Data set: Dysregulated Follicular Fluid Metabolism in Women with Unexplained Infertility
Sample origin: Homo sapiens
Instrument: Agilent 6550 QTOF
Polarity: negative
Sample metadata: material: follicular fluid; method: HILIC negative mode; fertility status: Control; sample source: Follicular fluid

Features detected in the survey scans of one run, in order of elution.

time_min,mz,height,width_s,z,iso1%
11.53,259.1000,3.3e2,15,-,-
11.53,392.0906,3.1e2,23,-,-
11.54,225.0388,9.4e2,333,-,-
11.54,175.9482,3.2e2,12,-,-
11.54,270.9562,3.2e2,11,-,-
11.56,176.8322,7.2e2,52,-,-
11.56,273.0309,7.1e2,31,-,-
11.56,217.0430,6.4e2,21,-,-
11.56,458.0687,6.3e2,27,-,-
11.56,408.0641,6.0e2,29,-,-
11.56,318.0575,5.9e2,18,-,-
11.58,297.0769,7.5e2,39,-,-
11.58,203.0542,6.2e2,8,-,-
11.58,270.0360,6.0e2,24,-,-
11.58,419.1166,5.8e2,61,-,-
11.58,332.0694,5.1e2,35,-,-
11.58,493.0579,4.9e2,25,-,-
11.58,203.7953,4.7e2,54,-,-
11.58,433.0568,4.6e2,34,-,-
11.58,415.1038,4.3e2,19,-,-
11.58,219.0443,3.9e2,24,-,-
11.58,455.0591,3.5e2,31,-,-
11.64,222.8373,1.7e3,244,-,-
11.64,215.0248,1.2e3,12,-,-
11.64,126.0234,6.4e2,44,-,-
11.64,502.0614,6.1e2,71,-,-
11.64,152.9830,5.3e2,60,-,-
11.64,221.8971,5.0e2,115,-,-
11.64,503.0628,4.9e2,24,-,-
11.64,197.9536,4.5e2,57,-,-
11.64,309.1075,3.8e2,14,-,-
11.64,152.8828,3.4e2,24,-,-
11.68,193.0487,1.1e3,43,-,-
11.68,277.0728,1.0e3,16,-,-
11.68,256.0543,7.0e2,147,-,-
11.68,196.0313,6.2e2,13,-,-
11.68,218.0579,5.8e2,19,-,-
11.68,420.0847,5.6e2,23,-,-
11.68,263.8833,4.3e2,19,-,-
11.68,311.0362,4.1e2,15,-,-
11.68,452.0718,4.1e2,26,-,-
11.68,474.0706,3.9e2,24,-,-
11.68,381.0946,3.6e2,22,-,-
11.70,214.9091,5.5e2,45,-,-
11.70,125.8964,5.3e2,28,-,-
11.70,383.1741,4.3e2,14,-,-
11.70,358.0838,3.3e2,13,-,-
11.70,320.0887,3.0e2,19,-,-
11.72,258.0900,1.2e3,33,-,-
11.72,387.0904,6.1e2,57,-,-
11.72,334.1374,5.1e2,55,-,-
11.72,306.0584,5.1e2,19,-,-
11.72,305.0602,4.8e2,22,-,-
11.72,401.0733,4.4e2,22,-,-
11.72,399.9999,4.2e2,28,-,-
11.72,253.0796,4.0e2,9,-,-
11.72,397.1629,3.4e2,15,-,-
11.76,265.0877,7.8e2,47,-,-
11.76,121.0254,5.3e2,21,-,-
11.76,394.0969,5.2e2,14,-,-
11.76,263.1017,5.1e2,42,-,-
11.76,473.1703,4.9e2,21,-,-
11.76,404.1386,4.7e2,21,-,-
11.76,263.0460,4.3e2,11,-,-
11.76,450.5595,4.1e2,20,-,-
11.76,168.8293,3.8e2,28,-,-
11.76,840.1374,3.4e2,13,-,-
11.77,164.9229,9.0e2,157,-,-
11.77,267.0673,5.2e2,35,-,-
11.77,401.1258,4.2e2,20,-,-
11.77,477.1644,3.8e2,15,-,-
11.77,358.9888,3.4e2,11,-,-
11.77,154.8651,3.2e2,26,-,-
11.83,256.0874,5.5e2,35,-,-
11.83,118.8965,5.5e2,123,-,-
11.83,357.9934,5.3e2,15,-,-
11.83,268.0802,5.2e2,68,-,-
11.83,177.9024,4.9e2,38,-,-
11.83,330.9931,4.1e2,21,-,-
11.83,235.9151,2.7e2,22,-,-
11.88,203.0507,7.6e2,35,-,-
11.88,283.0339,3.6e2,11,-,-
11.88,237.9086,3.5e2,21,-,-
11.88,329.9149,3.3e2,13,-,-
11.90,277.0487,7.7e2,68,-,-
11.90,277.0789,6.2e2,12,-,-
11.90,661.3172,4.8e2,38,-,-
11.90,149.0393,3.7e2,23,-,-
11.90,421.1491,2.8e2,12,-,-
11.92,215.0267,1.2e3,136,-,-
11.92,291.0326,5.6e2,31,-,-
11.92,496.0623,4.3e2,47,-,-
11.92,472.0625,3.9e2,23,-,-
11.92,444.0706,3.5e2,15,-,-
11.92,275.9296,2.8e2,23,-,-
11.93,193.0453,8.7e2,34,-,-
11.93,442.0970,6.0e2,20,-,-
11.93,360.1002,5.5e2,23,-,-
11.93,328.0106,5.3e2,33,-,-
11.93,428.1201,4.2e2,63,-,-
11.93,171.0109,3.8e2,21,-,-
11.93,439.1011,3.8e2,13,-,-
11.93,175.9517,3.2e2,15,-,-
11.93,129.0519,2.6e2,12,-,-
11.95,256.8170,1.6e3,257,-,-
11.95,191.0163,8.7e2,38,-,-
11.95,375.8927,4.6e2,111,-,-
11.95,481.0616,4.2e2,11,-,-
11.95,109.0263,3.6e2,12,-,-
11.97,187.0675,9.2e2,37,-,-
11.97,174.0380,6.1e2,11,-,-
11.97,153.0151,4.7e2,31,-,-
11.97,222.9879,3.9e2,24,-,-
11.97,305.1092,3.2e2,26,-,-
12.03,415.1020,6.0e2,37,-,-
12.03,396.0950,4.6e2,13,-,-
12.03,149.0427,4.4e2,20,-,-
12.03,237.0871,4.2e2,22,-,-
12.03,263.8846,3.6e2,36,-,-
12.03,507.5564,3.3e2,11,-,-
12.03,355.9911,3.3e2,19,-,-
12.03,307.0550,3.0e2,16,-,-
12.08,128.0073,1.0e3,27,-,-
12.08,420.0934,6.5e2,10,-,-
12.08,310.0903,5.8e2,131,-,-
12.08,318.0554,5.0e2,25,-,-
12.08,270.0360,3.5e2,19,-,-
12.08,216.0644,3.4e2,11,-,-
12.08,404.1375,3.3e2,9,-,-
12.08,339.0257,3.2e2,14,-,-
12.09,378.0840,5.7e2,33,-,-
12.09,196.0308,4.8e2,36,-,-
12.09,323.0680,4.5e2,15,-,-
12.09,272.9304,4.5e2,43,-,-
12.09,292.0948,4.5e2,22,-,-
12.09,437.1945,3.3e2,11,-,-
12.11,414.1057,9.1e2,32,-,-
12.11,146.0414,8.1e2,69,-,-
12.11,297.0748,7.3e2,7,-,-
12.11,289.0613,6.2e2,22,-,-
12.11,255.0155,5.3e2,24,-,-
12.11,198.8670,5.1e2,14,-,-
12.11,483.0540,3.7e2,23,-,-
12.11,397.0907,3.1e2,15,-,-
12.11,332.1060,3.0e2,15,-,-
12.13,215.0246,1.0e3,34,-,-
12.13,155.9427,4.1e2,45,-,-
12.13,433.0643,3.8e2,27,-,-
12.13,827.1120,3.5e2,18,-,-
12.13,381.0925,3.2e2,10,-,-
12.13,192.0560,3.1e2,29,-,-
12.14,253.8212,1.3e3,176,-,-
12.14,318.0894,5.6e2,26,-,-
12.14,419.0681,4.9e2,18,-,-
12.14,216.0901,4.2e2,14,-,-
12.14,309.1684,3.6e2,13,-,-
12.14,708.5818,3.3e2,16,-,-
12.18,245.0391,4.9e2,19,-,-
12.18,144.0271,3.5e2,16,-,-
12.18,197.9522,3.4e2,10,-,-
12.18,386.1451,2.7e2,14,-,-
12.25,150.8854,7.8e2,34,-,-
12.25,191.0127,5.4e2,11,-,-
12.25,436.5639,5.2e2,24,-,-
12.25,270.9363,4.1e2,67,-,-
12.27,362.1289,7.2e2,18,-,-
12.27,179.8366,5.3e2,48,-,-
12.27,147.0259,3.8e2,22,-,-
12.29,442.0962,6.6e2,30,-,-
12.29,451.5686,6.2e2,56,-,-
12.29,238.9085,4.3e2,14,-,-
12.29,401.1250,3.4e2,15,-,-
12.30,250.0719,6.4e2,22,-,-
12.30,174.0381,6.3e2,19,-,-
12.30,297.0780,5.4e2,13,-,-
12.30,278.0627,5.0e2,7,-,-
12.30,177.9046,4.5e2,15,-,-
12.30,422.0864,4.0e2,24,-,-
12.30,473.5661,3.8e2,34,-,-
12.30,442.5616,3.7e2,12,-,-
12.30,433.0573,3.4e2,5,-,-
12.32,515.0556,6.5e2,34,-,-
12.32,529.2409,6.5e2,98,-,-
12.32,125.8959,4.6e2,13,-,-
12.32,166.0471,4.1e2,22,-,-
12.32,318.0924,2.9e2,11,-,-
12.34,306.0543,6.9e2,68,-,-
12.34,495.5600,6.5e2,53,-,-
12.34,179.0521,4.7e2,22,-,-
12.34,217.0437,4.7e2,10,-,-
12.34,126.0183,4.4e2,14,-,-
12.34,397.1671,3.7e2,20,-,-
12.34,118.9774,3.5e2,20,-,-
12.37,124.0117,1.6e3,27,-,-
12.37,402.1317,5.5e2,20,-,-
12.37,190.0556,4.6e2,21,-,-
12.37,237.0843,3.6e2,13,-,-
12.37,326.0849,3.0e2,13,-,-
12.43,524.5656,6.2e2,20,-,-
12.43,426.0872,3.4e2,15,-,-
